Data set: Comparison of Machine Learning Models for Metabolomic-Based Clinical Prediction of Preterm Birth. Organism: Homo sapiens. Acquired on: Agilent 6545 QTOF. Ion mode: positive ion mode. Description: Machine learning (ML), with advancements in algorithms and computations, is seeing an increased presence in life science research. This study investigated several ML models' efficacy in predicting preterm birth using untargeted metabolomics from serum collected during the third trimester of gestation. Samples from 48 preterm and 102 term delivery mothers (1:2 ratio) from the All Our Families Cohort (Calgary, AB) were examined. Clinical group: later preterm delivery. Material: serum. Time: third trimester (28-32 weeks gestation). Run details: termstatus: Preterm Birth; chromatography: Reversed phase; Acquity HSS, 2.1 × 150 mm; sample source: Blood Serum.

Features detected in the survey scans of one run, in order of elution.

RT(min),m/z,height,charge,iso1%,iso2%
3.72,112.075,1.1e3,-,-,-
3.72,254.161,9.6e2,-,-,-
3.72,161.064,8.4e2,-,-,-
3.72,109.516,7.1e2,-,-,-
3.72,230.106,3.7e3,2,24,-
3.72,206.088,2.7e3,2,21,-
3.72,102.032,2.0e3,-,-,-
3.72,242.033,1.2e3,-,-,-
3.72,114.055,1.1e3,-,-,-
3.72,259.115,8.7e2,-,-,-
3.72,524.196,7.6e2,-,-,-
3.72,182.073,6.5e2,-,-,-
3.72,90.022,6.5e2,-,-,-
3.73,180.578,5.0e3,-,-,-
3.73,81.018,4.0e3,-,-,-
3.73,160.064,3.4e3,2,19,-
3.73,136.046,2.6e3,-,-,-
3.73,99.080,1.2e3,-,-,-
3.73,317.089,9.8e2,-,-,-
3.73,142.555,9.8e2,-,-,-
3.73,122.545,8.4e2,-,-,-
3.73,365.126,8.0e2,-,-,-
3.73,131.551,7.3e2,-,-,-
3.73,297.093,7.0e2,-,-,-
3.73,300.147,6.2e2,-,-,-
3.73,105.069,6.2e2,-,-,-
3.73,130.030,2.2e3,-,-,-
3.73,110.536,2.1e3,-,-,-
3.73,288.163,1.2e3,-,-,-
3.73,192.073,1.1e3,-,-,-
3.73,151.059,9.8e2,-,-,-
3.73,205.105,9.8e2,-,-,-
3.73,383.136,8.8e2,-,-,-
3.73,335.157,8.7e2,-,-,-
3.73,107.966,6.4e2,-,-,-
3.74,515.282,2.2e3,-,-,-
3.74,169.085,2.1e3,-,-,-
3.74,249.070,2.1e3,-,-,-
3.74,187.096,1.4e3,-,-,-
3.74,151.075,1.4e3,-,-,-
3.75,653.361,2.1e3,-,-,-
3.75,243.054,7.9e2,-,-,-
3.75,304.114,6.8e2,-,-,-
3.75,193.094,9.9e2,-,-,-
3.75,133.539,8.8e2,-,-,-
3.75,273.130,6.5e2,-,-,-
3.76,252.133,1.0e3,-,-,-
3.76,352.222,8.4e2,-,-,-
3.76,249.157,1.3e3,-,-,-
3.76,365.176,6.9e2,-,-,-
3.77,159.112,5.0e3,-,-,-
3.77,207.063,1.6e3,-,-,-
3.77,330.178,2.4e3,1,19,-
3.77,245.099,1.7e3,-,-,-
3.78,233.126,3.8e3,1,10,-
3.78,140.107,2.0e3,-,-,-
3.78,155.107,1.0e3,-,-,-
3.78,239.138,7.6e2,-,-,-
3.78,319.135,2.4e3,1,14,-
3.78,283.166,1.2e3,-,-,-
3.79,190.084,3.8e3,1,12,-
3.79,185.079,2.9e3,-,-,-
3.80,388.183,1.1e3,-,-,-
3.81,171.113,5.0e3,1,10,-
3.81,125.107,2.2e3,-,-,-
3.81,195.063,9.9e2,-,-,-
3.81,144.102,2.7e3,1,11,-
3.81,205.084,2.2e3,-,-,-
3.81,344.157,8.7e2,-,-,-
3.81,293.099,6.4e2,-,-,-
3.82,178.084,3.2e3,-,-,-
3.82,221.078,3.2e3,1,11,-
3.82,168.100,1.4e3,-,-,-
3.82,432.209,1.3e3,-,-,-
3.82,174.058,1.3e3,-,-,-
3.82,410.227,8.8e2,-,-,-
3.82,193.084,1.8e3,-,-,-
3.82,464.235,8.7e2,2,39,-
3.82,123.117,7.5e2,-,-,-
3.82,139.076,6.7e2,-,-,-
3.83,197.078,3.9e3,1,10,-
3.83,158.154,2.3e3,-,-,-
3.83,295.129,1.7e3,1,20,-
3.83,315.148,8.5e2,3,41,-
3.83,177.052,7.6e2,-,-,-
3.83,229.104,4.7e3,1,13,-
3.83,197.128,8.4e2,-,-,-
3.84,111.081,1.3e3,-,-,-
3.84,182.034,9.7e2,-,-,-
3.84,272.123,6.4e2,-,-,-
3.85,188.070,4.1e3,1,12,-
3.85,546.296,2.0e3,1,19,-
3.85,248.127,1.2e3,-,-,-
3.85,290.159,1.1e3,-,-,-
3.85,243.083,9.7e2,-,-,-
3.85,160.053,9.1e2,-,-,-
3.85,169.133,8.8e2,-,-,-
3.85,291.132,7.8e2,-,-,-
3.85,483.256,4.1e3,1,23,-
3.85,361.172,8.7e2,-,-,-
3.86,505.300,2.5e3,1,32,-
3.86,294.133,2.1e3,-,-,-
3.86,490.251,1.1e3,1,34,-
3.86,168.019,6.4e2,-,-,-
3.87,215.089,1.5e3,-,-,-
3.87,556.309,1.0e3,-,-,-
3.87,146.059,7.3e2,-,-,-
3.87,281.134,7.1e2,-,-,-
3.87,307.128,6.6e2,-,-,-
3.87,296.214,6.5e2,-,-,-
3.88,524.282,1.2e3,1,31,-
3.88,195.099,4.2e3,-,-,-
3.88,171.065,2.0e3,-,-,-
3.89,299.145,1.3e3,-,-,-
3.89,375.057,6.5e2,-,-,-
3.90,242.175,3.1e3,1,16,-
3.90,138.091,2.8e3,-,-,-
3.90,224.163,1.2e3,-,-,-
3.90,256.024,8.9e2,-,-,-
3.90,134.547,7.0e2,-,-,-
3.90,302.084,6.7e2,-,-,-
3.90,104.536,1.3e3,-,-,-
3.91,233.126,1.8e3,-,-,-
3.91,191.044,9.5e2,-,-,-
3.91,309.181,7.1e2,-,-,-
3.91,129.091,6.4e2,-,-,-
3.91,529.293,2.6e3,1,21,-
3.91,330.178,2.0e3,1,21,-
3.91,446.225,8.3e2,-,-,-
3.92,258.205,1.2e3,-,-,-
3.92,240.159,9.1e2,-,-,-
3.92,208.094,1.6e3,-,-,-
3.92,179.128,1.0e3,-,-,-
3.93,122.097,4.2e3,-,-,-
3.93,295.131,1.9e3,1,17,-
3.93,125.107,1.8e3,-,-,-
3.93,88.039,1.4e3,-,-,-
3.93,437.224,8.7e2,-,-,-
3.93,215.025,6.8e2,-,-,-
3.93,144.102,3.7e3,-,-,-
3.93,147.041,3.3e3,1,10,-
3.93,289.125,2.8e3,-,-,-
3.93,214.007,2.5e3,-,-,-
3.93,338.193,8.6e2,-,-,-
3.94,521.295,1.5e3,1,32,-
3.94,445.230,1.1e3,-,-,-
3.94,125.541,8.3e2,-,-,-
3.94,172.097,7.9e2,-,-,-
3.94,280.124,6.8e2,-,-,-
3.94,265.154,2.6e3,1,15,-
3.94,245.127,1.4e3,-,-,-
3.94,105.033,1.3e3,-,-,-
3.94,192.104,1.1e3,-,-,-
3.95,123.081,3.0e3,-,-,-
3.95,178.084,1.9e3,-,-,-
3.95,194.117,1.7e3,-,-,-
3.95,247.078,1.7e3,-,-,-
3.95,176.068,1.7e3,-,-,-
3.95,101.020,1.6e3,-,-,-
3.95,124.076,1.1e3,-,-,-
3.95,206.012,8.8e2,-,-,-
3.95,80.507,7.3e2,-,-,-
3.95,182.115,7.3e2,-,-,-
3.95,488.271,6.8e2,-,-,-
3.96,255.170,1.7e3,-,-,-
3.96,344.227,1.2e3,-,-,-
3.96,320.124,9.8e2,-,-,-
3.96,256.115,9.1e2,-,-,-
3.96,303.131,7.0e2,-,-,-
3.96,192.063,4.4e3,-,-,-
3.96,263.073,2.7e3,-,-,-
3.96,202.048,1.9e3,-,-,-
3.96,345.177,1.7e3,1,22,-
3.96,170.081,1.0e3,-,-,-
3.96,203.029,8.9e2,-,-,-
3.97,499.251,1.7e3,1,30,-
3.97,343.030,8.2e2,-,-,-
3.98,589.319,4.4e3,1,27,-
3.98,404.214,4.1e3,1,20,-
3.98,631.329,6.9e2,-,-,-
3.98,205.084,6.8e2,-,-,-
3.98,175.581,6.3e2,-,-,-
3.98,144.081,4.6e3,1,14,-
3.98,654.346,3.5e3,1,26,-
3.98,478.251,2.0e3,-,-,-
3.98,548.292,8.8e2,1,37,-
3.98,686.371,8.4e2,-,-,-
3.98,211.058,7.7e2,-,-,-
3.98,603.334,7.6e2,-,-,-
3.99,559.308,3.8e3,-,-,-
3.99,543.278,3.1e3,1,22,-
3.99,764.430,1.9e3,-,-,-
3.99,183.101,1.9e3,-,-,-
3.99,427.230,6.7e2,-,-,-
3.99,151.073,2.9e3,-,-,-
3.99,388.219,2.7e3,1,19,-
3.99,189.014,2.1e3,-,-,-
3.99,501.266,1.2e3,1,37,-
3.99,299.141,7.7e2,-,-,-
3.99,543.306,7.5e2,-,-,-
